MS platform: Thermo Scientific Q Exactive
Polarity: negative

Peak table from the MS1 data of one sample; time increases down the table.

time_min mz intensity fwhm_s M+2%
7.79 291.013 8.1e4 10 -
7.79 286.038 7.9e4 10 -
7.79 235.042 7.0e4 14 -
7.79 223.038 6.3e4 17 -
7.79 265.037 6.1e4 10 -
7.79 159.905 5.8e4 13 -
7.79 217.030 5.7e4 20 -
7.79 265.060 5.7e4 10 -
7.79 192.030 5.6e4 38 -
7.79 242.078 5.4e4 25 -
7.79 136.892 5.2e4 36 -
7.79 153.059 5.1e4 23 -
7.79 370.974 5.1e4 6 -
7.79 213.017 4.9e4 23 -
7.79 328.085 4.9e4 10 -
7.79 220.929 4.9e4 13 -
7.79 89.015 4.6e4 20 -
7.79 74.032 4.5e4 61 -
7.79 111.031 4.2e4 31 -
7.79 168.044 4.2e4 12 -
7.79 273.047 4.1e4 12 -
7.79 302.045 4.1e4 9 -
7.79 221.052 4.0e4 31 -
7.79 227.086 3.9e4 50 -
7.81 173.004 4.2e5 61 -
7.81 220.031 3.8e5 20 -
7.81 138.019 3.7e5 86 -
7.81 135.031 3.5e5 9 -
7.81 87.045 3.5e5 113 -
7.81 115.076 2.9e5 215 -
7.81 146.024 2.5e5 87 -
7.81 302.066 2.1e5 9 -
7.81 188.023 2.1e5 13 -
7.81 233.044 1.9e5 14 -
7.81 186.040 1.4e5 9 -
7.81 93.034 1.0e5 117 -
7.81 158.061 8.7e4 54 -
7.81 165.019 8.3e4 84 -
7.81 122.024 7.4e4 89 -
7.81 152.035 6.9e4 93 -
7.81 159.025 6.5e4 72 -
7.81 186.957 5.5e4 22 -
7.81 96.960 5.3e4 22 -
7.81 282.109 5.3e4 6 -
7.81 204.046 5.1e4 50 -
7.81 92.025 4.9e4 29 -
7.81 154.880 4.7e4 50 -
7.81 168.030 4.6e4 14 -
7.84 74.023 4.3e5 29 -
7.84 225.026 3.2e5 20 -
7.84 223.028 3.1e5 22 -
7.84 121.032 2.9e5 25 -
7.84 89.043 2.4e5 28 -
7.84 199.170 2.3e5 224 -
7.84 261.067 1.9e5 22 -
7.84 134.047 1.8e5 111 -
7.84 138.056 1.5e5 14 -
7.84 150.886 1.4e5 53 -
7.84 182.057 1.3e5 28 -
7.84 304.063 8.9e4 7 -
7.84 194.045 6.8e4 16 -
7.84 108.045 6.0e4 17 -
7.84 318.086 5.5e4 9 -
7.84 209.069 4.6e4 14 -
7.84 120.045 4.5e4 36 -
7.84 186.036 4.0e4 13 -
7.84 186.924 3.9e4 17 -
7.86 167.836 4.3e5 25 -
7.86 169.833 3.4e5 25 -
7.86 143.107 3.1e5 280 -
7.86 329.152 3.0e5 23 32
7.86 105.038 2.0e5 60 -
7.86 123.048 2.0e5 41 -
7.86 219.140 1.4e5 23 -
7.86 152.883 1.3e5 50 -
7.86 173.093 8.3e4 9 -
7.86 319.055 7.0e4 19 -
7.86 162.019 6.2e4 41 -
7.86 246.913 6.1e4 28 -
7.86 145.040 5.5e4 103 -
7.86 297.014 4.9e4 23 -
7.86 221.138 4.8e4 22 -
7.86 137.986 4.5e4 25 -
7.86 317.058 4.2e4 20 -
7.86 159.066 4.1e4 73 -
7.86 211.084 4.1e4 16 -
7.89 101.061 4.4e5 113 -
7.89 85.999 1.5e5 93 -
7.89 171.832 1.4e5 25 -
7.89 134.036 1.4e5 54 -
7.89 122.061 8.2e4 14 -
7.89 89.035 7.5e4 25 -
7.89 190.039 6.9e4 36 -
7.89 188.954 5.7e4 25 -
7.89 280.987 5.3e4 23 -
7.89 196.072 4.5e4 96 -
7.89 165.050 4.5e4 41 -
7.89 74.999 4.3e4 30 -
7.91 143.071 8.6e4 84 -
7.91 282.984 6.6e4 31 -
7.91 103.022 6.4e4 57 -
7.93 98.024 1.4e5 111 -
7.93 219.141 1.0e5 22 -
7.93 171.830 7.7e4 20 -
7.93 231.062 6.0e4 12 -
7.93 244.916 4.7e4 23 -
7.96 139.984 7.7e4 6 -
7.96 173.829 5.1e4 28 -
7.96 270.798 4.7e4 57 -
7.96 340.943 4.0e4 28 -
7.98 218.935 9.3e4 16 -
7.98 156.018 8.3e4 33 -
7.98 250.048 7.0e4 33 -
7.98 252.045 4.6e4 31 -
7.98 208.845 4.5e4 53 -
8.01 171.139 2.8e5 333 -
8.01 183.069 6.9e4 67 -
8.01 293.028 5.9e4 41 -
8.01 112.015 5.8e4 86 -
8.03 95.980 8.7e4 81 -
8.06 235.072 3.2e5 10 -
8.06 76.970 2.0e5 81 -
8.06 86.025 1.2e5 111 -
8.08 250.981 2.6e5 47 -
8.08 245.060 1.3e5 9 -
8.08 252.978 9.7e4 47 -
8.08 245.052 6.5e4 48 -
8.08 209.934 6.5e4 55 -
8.08 266.804 4.9e4 60 -
8.08 253.032 4.2e4 39 -
8.10 156.001 1.2e5 103 -
8.10 210.842 6.9e4 47 -
8.10 96.977 5.9e4 80 -
8.10 310.973 4.9e4 39 -
8.10 160.040 4.4e4 41 -
8.15 114.031 7.0e4 9 -
8.18 411.107 1.4e5 7 -
8.18 193.013 1.2e5 9 -
8.18 435.152 1.1e5 9 -
8.18 255.088 1.1e5 7 -
8.18 375.131 9.4e4 7 -
8.18 79.939 6.1e4 12 -
8.18 413.104 4.8e4 7 -
8.18 311.103 4.4e4 21 -
8.18 195.010 4.0e4 9 -
8.20 359.151 7.0e4 12 -
8.23 156.998 8.4e4 103 -
8.25 186.103 3.2e5 113 -
8.25 268.801 7.6e4 58 -
8.28 235.953 2.1e5 68 -
8.28 286.912 7.0e4 47 -
8.28 140.964 5.5e4 19 -
8.28 226.801 5.0e4 64 -
8.28 597.183 4.1e4 15 -
8.30 281.107 9.8e4 15 -
8.35 218.053 4.7e4 24 -
8.37 244.109 1.5e5 9 -
8.37 163.082 1.2e5 26 -
8.37 224.803 1.0e5 66 -
8.40 183.092 4.5e4 13 -
8.40 177.905 4.4e4 94 -
8.42 106.041 3.9e5 86 -
8.42 172.957 2.2e5 76 -
8.42 199.058 4.6e4 28 -
8.45 176.983 5.8e4 69 -
8.52 174.036 1.6e5 20 -
8.52 176.033 4.8e4 19 -
8.57 148.906 6.0e4 104 -
8.59 127.001 7.0e4 55 -
8.59 130.051 6.0e4 12 -
8.59 141.071 4.0e4 10 -
8.62 187.042 1.2e5 16 -
8.62 71.013 7.2e4 111 -
8.62 156.005 5.6e4 111 -
8.62 172.088 4.4e4 12 -
8.64 88.997 2.7e5 25 -
8.64 231.018 1.5e5 13 -
8.64 196.994 1.0e5 81 -
8.64 92.006 6.2e4 23 -
8.64 190.052 5.1e4 17 -
8.64 235.068 4.4e4 13 -
8.64 134.844 3.9e4 50 -
8.67 259.113 1.6e5 13 -
8.67 132.900 1.5e5 90 -
8.67 313.097 8.0e4 10 -
8.69 176.002 1.8e5 16 -
8.71 103.073 4.2e5 6 -
8.71 135.894 3.5e5 90 32
8.71 103.007 1.3e5 6 -
8.74 153.103 2.5e5 10 -
8.74 200.061 4.7e4 10 -
8.76 185.043 2.4e5 12 -
8.76 201.057 2.4e5 12 -
8.76 91.028 1.0e5 23 -
8.76 229.072 5.0e4 10 -
8.79 336.135 1.5e5 13 -
8.81 103.073 3.6e5 9 -
8.83 121.944 2.1e5 211 -
8.83 189.041 5.3e4 61 -
8.83 156.965 4.5e4 48 -
